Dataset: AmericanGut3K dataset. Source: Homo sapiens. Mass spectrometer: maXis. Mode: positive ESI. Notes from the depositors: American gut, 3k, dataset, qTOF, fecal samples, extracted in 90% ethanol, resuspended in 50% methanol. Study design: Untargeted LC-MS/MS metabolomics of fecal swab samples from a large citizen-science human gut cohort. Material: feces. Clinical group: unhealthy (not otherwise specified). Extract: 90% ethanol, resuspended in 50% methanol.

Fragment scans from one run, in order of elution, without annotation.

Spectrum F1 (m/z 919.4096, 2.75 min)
strong (>30%): 274.091 292.102
medium (5-30%): 121.027 167.033 171.113 197.043 204.086 256.081 275.094 293.105 452.212 454.154 470.225 547.292 569.291 658.341 890.482 891.491

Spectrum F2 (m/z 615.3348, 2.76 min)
strong (>30%): 183.149 330.202 437.235 613.267 615.335
medium (5-30%): 144.063 159.076 184.151 186.073 187.074 204.084 211.144 233.151 245.183 274.092 292.102 331.207 438.242

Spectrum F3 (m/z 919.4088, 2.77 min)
strong (>30%): 274.091 292.102
medium (5-30%): 167.033 171.111 196.060 197.044 204.086 214.069 256.082 275.094 293.105 300.154 454.156 470.230 569.295 587.300 759.395 890.485

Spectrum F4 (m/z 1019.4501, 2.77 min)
strong (>30%): 274.091 292.103
medium (5-30%): 121.028 167.032 196.059 204.084 214.068 215.055 256.087 275.094 293.107 300.126 300.154 454.154 495.186 569.295 658.347 854.448

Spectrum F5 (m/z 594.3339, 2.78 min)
strong (>30%): 415.253 594.330
medium (5-30%): 89.059 127.037 133.084 177.112 416.256 417.257 437.236
weak (<5%): 138.056 234.129 251.135 309.191 327.202 495.251 577.299 592.260 592.298

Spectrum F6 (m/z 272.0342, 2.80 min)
strong (>30%): 156.011
medium (5-30%): 92.048 108.043 116.026 157.013 158.009
weak (<5%): 109.048 272.033

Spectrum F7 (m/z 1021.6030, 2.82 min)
strong (>30%): 607.355 608.358
medium (5-30%): 212.128 230.140 248.150 277.191 305.187 307.202 325.211 335.196 523.313 524.316 553.325 589.346 609.357
weak (<5%): 371.215 404.256 554.325

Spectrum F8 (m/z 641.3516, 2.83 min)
strong (>30%): 227.104
medium (5-30%): 228.105 434.227
weak (<5%): 205.090 229.100 434.728

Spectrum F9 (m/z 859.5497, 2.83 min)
strong (>30%): 219.133 227.175 445.302
medium (5-30%): 199.180 200.183 247.129 326.244 441.220 446.303 447.245
weak (<5%): 201.123 228.175 314.207 327.247 415.257 442.179 442.222 859.552

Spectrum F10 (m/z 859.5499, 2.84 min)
strong (>30%): 219.134 227.175 445.301
medium (5-30%): 199.180 326.243 446.305 447.247 859.549
weak (<5%): 200.184 201.122 220.138 228.178 314.205 327.251 415.251 441.223 447.301 448.248

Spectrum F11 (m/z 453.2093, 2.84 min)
strong (>30%): 451.215 453.210
medium (5-30%): 393.208

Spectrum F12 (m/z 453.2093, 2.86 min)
strong (>30%): 451.215
medium (5-30%): 393.211 453.210

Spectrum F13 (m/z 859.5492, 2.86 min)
strong (>30%): 219.133 227.175 445.302
medium (5-30%): 199.180 200.183 220.140 326.242 446.304 859.541
weak (<5%): 213.158 228.177 327.250 332.216 415.249 447.305 857.438

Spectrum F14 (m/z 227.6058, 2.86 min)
strong (>30%): 161.063 183.076 205.091 207.054
medium (5-30%): 86.034 89.057 126.046 135.047 145.021 148.057 152.059 160.058 163.028 174.074 181.039 183.115 189.044 226.097

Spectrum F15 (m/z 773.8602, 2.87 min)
strong (>30%): 204.085 274.091 292.103
medium (5-30%): 121.027 126.053 167.034 173.127 179.035 186.077 197.046 275.095 366.143 470.220 547.287 547.796 569.296 587.308 758.347

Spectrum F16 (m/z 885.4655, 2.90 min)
strong (>30%): 126.054 186.075 204.086 366.138 503.311 706.390 868.448
medium (5-30%): 127.057 133.084 138.056 144.067 168.069 205.089 217.119 375.186 504.311 869.430 885.456

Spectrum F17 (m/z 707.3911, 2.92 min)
strong (>30%): 249.117
medium (5-30%): 250.120 478.254
weak (<5%): 227.103 251.113 478.755

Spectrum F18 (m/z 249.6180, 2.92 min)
strong (>30%): 161.064 183.077 205.090 227.104
medium (5-30%): 89.060 145.018 163.026 174.071 181.037 189.042 196.087 207.053 218.097 233.070
weak (<5%): 182.068 205.045 225.060 234.074

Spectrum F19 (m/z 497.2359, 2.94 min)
strong (>30%): 495.241 497.235
weak (<5%): 120.081 138.059 173.131 204.086 251.141 410.232 437.236 438.242 440.241 459.262 494.234

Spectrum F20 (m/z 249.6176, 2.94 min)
strong (>30%): 161.064 163.026 183.077 205.092 207.054 227.103 233.071
medium (5-30%): 89.061 139.053 145.017 148.055 162.067 174.075 181.038 189.043 196.084 225.060 228.105

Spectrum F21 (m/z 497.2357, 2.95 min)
strong (>30%): 495.241 497.237
medium (5-30%): 437.236
weak (<5%): 438.239

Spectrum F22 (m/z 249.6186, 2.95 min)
strong (>30%): 161.064 183.078 205.091 207.053 227.105 233.070
medium (5-30%): 121.064 139.049 145.019 163.027 174.072 181.037 189.044 196.087 208.058 218.100
weak (<5%): 152.059 206.092

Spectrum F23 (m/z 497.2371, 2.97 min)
strong (>30%): 495.241
medium (5-30%): 437.234 497.237
weak (<5%): 438.237

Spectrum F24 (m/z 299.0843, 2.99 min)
strong (>30%): 255.095 299.084
medium (5-30%): 213.048 214.056
weak (<5%): 130.064 155.059 172.023 173.029 174.035 186.037 211.123 221.106 222.113 223.125 227.064 240.034 256.099 257.090

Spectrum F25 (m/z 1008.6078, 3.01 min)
strong (>30%): 422.265 506.307
medium (5-30%): 212.128 230.138 277.190 305.187 325.212 423.269 434.264 452.274 470.287 488.297 507.310
weak (<5%): 196.133 248.149 307.201 453.280 508.310

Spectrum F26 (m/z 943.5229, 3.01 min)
strong (>30%): 357.181 405.203 441.223
medium (5-30%): 264.121 279.170 358.184 387.190 406.205 423.212 424.218 442.227
weak (<5%): 120.081 198.090 210.113 230.118 359.192 443.229 503.303

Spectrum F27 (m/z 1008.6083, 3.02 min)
strong (>30%): 422.265 506.307
medium (5-30%): 212.128 230.138 277.191 305.185 307.201 325.212 423.268 452.275 470.288 488.295 507.309
weak (<5%): 196.133 248.149 335.199 434.265 508.315

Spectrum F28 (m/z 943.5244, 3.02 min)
strong (>30%): 357.181 405.202 441.223
medium (5-30%): 120.080 264.123 279.170 358.185 387.191 406.203 423.213 424.216 442.227
weak (<5%): 198.091 210.111 246.114 311.176 443.230 503.304

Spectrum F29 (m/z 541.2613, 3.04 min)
strong (>30%): 539.268 541.262
medium (5-30%): 481.261
weak (<5%): 482.269

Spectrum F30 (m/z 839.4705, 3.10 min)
strong (>30%): 293.144
medium (5-30%): 294.147 566.307 566.807
weak (<5%): 271.131 567.310

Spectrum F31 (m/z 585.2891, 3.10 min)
strong (>30%): 585.287
medium (5-30%): 583.295
weak (<5%): 213.124 214.150 303.136 518.204 525.285 537.217 547.334 548.316 578.547

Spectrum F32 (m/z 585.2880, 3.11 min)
strong (>30%): 583.294 585.290
medium (5-30%): 525.286
weak (<5%): 213.125 526.295

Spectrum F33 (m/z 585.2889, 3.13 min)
strong (>30%): 583.293 585.288
medium (5-30%): 525.289
weak (<5%): 526.293

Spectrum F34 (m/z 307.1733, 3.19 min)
strong (>30%): 89.058 144.077 166.090
medium (5-30%): 80.054 90.063 110.072 111.076 120.079 132.048 133.085 134.086 174.062 177.115 188.093 221.133 263.111 283.180 305.151

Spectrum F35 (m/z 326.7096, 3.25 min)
strong (>30%): 89.058 133.085 177.112
medium (5-30%): 80.054 102.067 124.080 134.089 144.077 155.098 166.089 199.124 221.139 318.198
weak (<5%): 87.042 146.096 164.104 188.102 318.698

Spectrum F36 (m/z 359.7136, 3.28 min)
strong (>30%): 89.059 133.085 144.077 166.090 177.112 188.103
medium (5-30%): 134.090 207.053 210.116 221.137 232.129 251.081 254.145 277.095 337.172 340.711 351.200 351.702

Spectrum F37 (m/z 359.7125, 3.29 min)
strong (>30%): 89.059 133.085 144.077 166.090 177.111 188.103 210.116 351.200
medium (5-30%): 90.063 134.088 155.100 221.138 232.130 233.070 337.170 340.210 340.711 351.703

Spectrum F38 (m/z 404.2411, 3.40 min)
strong (>30%): 89.059 133.085 144.076 166.090 177.111 188.103 395.227
medium (5-30%): 90.062 134.089 210.116 221.137 232.129 254.142 276.155 384.738 385.240 393.248 395.727

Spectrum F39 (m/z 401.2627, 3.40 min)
strong (>30%): 89.059 133.085 177.112 199.125 221.138 384.236
medium (5-30%): 144.077 155.098 166.090 188.102 210.116 232.130 243.151 265.165 384.738 392.751 393.247 395.226

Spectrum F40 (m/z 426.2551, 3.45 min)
strong (>30%): 89.058 133.085 144.076 166.089 177.111 188.102 232.128 417.241
medium (5-30%): 134.089 155.097 178.116 210.116 221.138 254.142 406.754 407.252 417.743 418.246

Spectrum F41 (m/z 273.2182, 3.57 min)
strong (>30%): 84.080 210.186 273.217
medium (5-30%): 130.085 147.111 211.187 227.214
weak (<5%): 85.076 101.108 116.967 120.081 122.072 127.112 129.101 146.094 152.045 228.217 259.946

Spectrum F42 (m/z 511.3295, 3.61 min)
strong (>30%): 89.059 133.085 177.112 221.137 494.304 502.816 503.316 505.294
medium (5-30%): 166.088 188.102 199.125 232.128 243.153 265.162 494.803 495.309 505.797 511.330

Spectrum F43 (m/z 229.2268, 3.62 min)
strong (>30%): 229.228
medium (5-30%): 86.095 127.113 212.200
weak (<5%): 84.079 103.120 104.127 109.099 110.101 128.111 144.132 149.046 165.123 172.114 181.954 187.132 212.063 213.212

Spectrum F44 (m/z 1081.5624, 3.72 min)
strong (>30%): 360.191
medium (5-30%): 186.075 204.084 263.136 274.091 361.193 366.141 459.255 657.237 936.015 1081.550
weak (<5%): 126.053 184.155 292.105 638.351 854.472 935.510 1000.530

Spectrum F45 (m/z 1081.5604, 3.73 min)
strong (>30%): 360.191
medium (5-30%): 197.128 204.085 263.138 274.092 292.100 361.195
weak (<5%): 126.054 264.143 308.197 362.202 459.261 620.339 638.348 933.531 935.510 1000.024 1081.563

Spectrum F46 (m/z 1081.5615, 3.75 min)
strong (>30%): 263.139 360.190
medium (5-30%): 126.054 186.077 204.086 274.091 292.105 361.193 459.258 1081.563
weak (<5%): 264.139 366.140 409.237 657.232 751.419 751.446 854.489 935.516

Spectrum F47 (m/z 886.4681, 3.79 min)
strong (>30%): 227.104 304.164 530.262 886.465
medium (5-30%): 129.101 157.100 158.093 159.093 199.105 226.119 244.126 287.137 288.136 339.210 341.186 357.218 413.178 531.261

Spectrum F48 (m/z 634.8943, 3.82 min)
strong (>30%): 89.058 133.085 177.112 634.897
medium (5-30%): 87.042 124.080 131.072 134.090 178.116 199.125 221.136 243.155 265.163 309.184 397.242 631.858
weak (<5%): 173.053 632.365

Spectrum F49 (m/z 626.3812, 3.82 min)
strong (>30%): 623.031
medium (5-30%): 89.058 133.084 177.111 193.048 221.137 243.150 541.018 622.029 624.033
weak (<5%): 124.080 199.124 229.919 289.947 309.190 331.953 623.869 626.373

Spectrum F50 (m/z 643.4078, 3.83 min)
strong (>30%): 89.058 133.084 177.111 634.893 643.408
medium (5-30%): 102.067 107.068 155.098 166.089 210.118 221.139 276.155 295.693 309.195 635.397 635.901 637.376 637.881

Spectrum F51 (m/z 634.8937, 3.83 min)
strong (>30%): 89.059 133.086 177.112 634.894
medium (5-30%): 87.045 131.066 175.101 181.080 199.131 213.121 221.142 243.150 252.161 265.163 388.112 449.806 633.307 633.328

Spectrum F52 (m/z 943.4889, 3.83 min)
strong (>30%): 530.264 531.263 943.486
medium (5-30%): 159.089 199.107 227.102 244.129 283.141 287.138 298.122 301.148 304.168 386.242 396.225 413.178 414.238 513.259 532.269

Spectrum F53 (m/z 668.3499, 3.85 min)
strong (>30%): 89.059 133.087 177.112 193.048 237.075 656.902 657.412 665.418 665.925 666.418 668.356
medium (5-30%): 124.080 149.022 155.098 473.276 651.316 657.911 659.384

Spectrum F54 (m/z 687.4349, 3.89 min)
strong (>30%): 89.060 133.085 177.113 678.917 687.430
medium (5-30%): 83.046 102.067 103.037 124.078 144.076 204.817 303.140 397.240 415.225 670.420 679.931 681.380 684.336

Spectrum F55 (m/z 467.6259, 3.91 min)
strong (>30%): 80.054 89.057 133.084 155.099 177.111
medium (5-30%): 102.065 124.080 140.068 146.094 166.089 175.094 188.102 199.121 210.117 221.136 232.126 243.151 278.175

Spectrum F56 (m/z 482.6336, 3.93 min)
strong (>30%): 89.058 133.086 177.113
medium (5-30%): 80.054 102.067 124.082 131.069 134.087 144.078 155.098 166.089 188.102 199.126 217.112 221.137 243.153 309.185 353.221

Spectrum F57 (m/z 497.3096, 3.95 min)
strong (>30%): 89.059 133.084 177.111
medium (5-30%): 80.054 90.065 102.068 124.082 131.067 134.089 144.075 146.094 155.100 166.090 188.103 199.123 221.136 276.154 495.283

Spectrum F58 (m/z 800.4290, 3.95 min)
strong (>30%): 193.048 237.076 800.426
medium (5-30%): 89.054 133.083 149.023 194.051 243.118 325.121 412.277 464.152 470.287 545.216 633.138 687.046 722.854 783.390 785.397

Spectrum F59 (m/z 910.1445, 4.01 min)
strong (>30%): 274.092 344.183
medium (5-30%): 126.055 138.056 186.080 195.110 199.112 245.131 275.099 292.102 427.268 428.271 463.763 495.192 538.275 583.325 657.245 759.094

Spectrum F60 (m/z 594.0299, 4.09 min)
strong (>30%): 89.059 133.084 155.100 177.112
medium (5-30%): 102.068 124.079 125.091 146.069 175.095 188.100 199.123 210.117 221.136 243.154 271.163 359.184 398.251 479.812

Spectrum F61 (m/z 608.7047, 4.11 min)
strong (>30%): 89.058 133.086 177.111 199.126 221.140 588.091
medium (5-30%): 80.051 87.042 124.082 178.111 210.115 216.872 243.150 305.868 412.057 413.067 589.106 605.369

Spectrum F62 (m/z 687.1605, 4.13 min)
strong (>30%): 687.156
medium (5-30%): 84.080 133.086 150.091 184.099 196.099 212.091 323.185 329.075 330.085 343.252 412.052 413.061 511.281 519.406 542.587 588.089 669.141

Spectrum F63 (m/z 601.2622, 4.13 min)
strong (>30%): 299.139 588.089
medium (5-30%): 89.058 147.096 170.064 202.085 212.127 227.100 227.120 243.115 300.139 301.144 303.137 392.056 413.059 416.197 599.335 601.269

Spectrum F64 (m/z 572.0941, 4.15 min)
strong (>30%): 329.078 330.084 412.058
medium (5-30%): 86.097 136.078 170.023 218.080 267.070 284.060 304.069 361.070 394.044 398.081 413.056 426.260 569.292 570.083 570.315

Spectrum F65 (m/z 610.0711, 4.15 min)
strong (>30%): 133.083 412.060 590.104 610.074
medium (5-30%): 80.053 89.058 156.076 177.115 180.104 329.072 388.055 394.043 572.091 573.090 580.005 589.106 591.104 608.383

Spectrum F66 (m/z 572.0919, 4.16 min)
strong (>30%): 329.076 330.082 412.057
medium (5-30%): 167.054 211.144 258.136 273.063 361.070 394.044 413.063 414.057 496.997 525.864 554.092 558.867 569.317 570.080 570.335

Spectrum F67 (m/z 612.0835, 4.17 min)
strong (>30%): 184.076 610.069 612.091
medium (5-30%): 89.062 133.088 146.092 177.102 182.988 183.095 221.136 238.085 299.141 338.204 342.170 522.132 582.250 609.347 610.344

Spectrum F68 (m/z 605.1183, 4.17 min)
strong (>30%): 170.060 412.055 588.091
medium (5-30%): 129.090 177.109 253.109 286.144 295.705 329.074 333.083 347.090 375.209 392.052 413.062 416.178 589.096 590.109 602.276

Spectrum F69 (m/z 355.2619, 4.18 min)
strong (>30%): 355.263
medium (5-30%): 107.085 123.085 129.069 131.080 142.167 149.096 156.074 159.115 190.989 213.164 219.130 221.157 261.188 267.210 278.173 283.087 353.242

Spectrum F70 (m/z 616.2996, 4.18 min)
strong (>30%): 184.076 212.916 243.939 245.936 246.922 247.933 331.949 342.182 393.968 455.989 540.006
medium (5-30%): 141.098 228.910 265.945 267.941 288.929 413.976 558.012

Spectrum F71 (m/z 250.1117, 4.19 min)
strong (>30%): 182.049 250.114
medium (5-30%): 120.082 134.045 152.130 153.020 156.076 170.049 177.109 183.046 188.923 193.121 194.049 195.964 208.948 210.077 231.175 233.944

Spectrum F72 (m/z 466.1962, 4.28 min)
strong (>30%): 466.196
medium (5-30%): 129.107 209.131 258.103 284.112 288.122 297.122 329.075 330.083 331.126 345.146 361.057 395.026 404.159 406.173 412.065 451.164 464.269

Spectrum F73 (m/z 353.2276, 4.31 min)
strong (>30%): 353.229
medium (5-30%): 95.083 104.055 123.116 141.123 145.102 147.934 154.094 158.057 183.150 206.121 211.140 217.118 228.168 240.125 311.203 333.154 338.945

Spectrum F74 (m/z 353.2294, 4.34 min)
strong (>30%): 353.230
medium (5-30%): 101.063 120.086 121.064 188.126 213.106 236.142 244.140 316.176 328.001 339.183 351.217
weak (<5%): 86.094 199.040 207.131 308.199 316.101 342.704
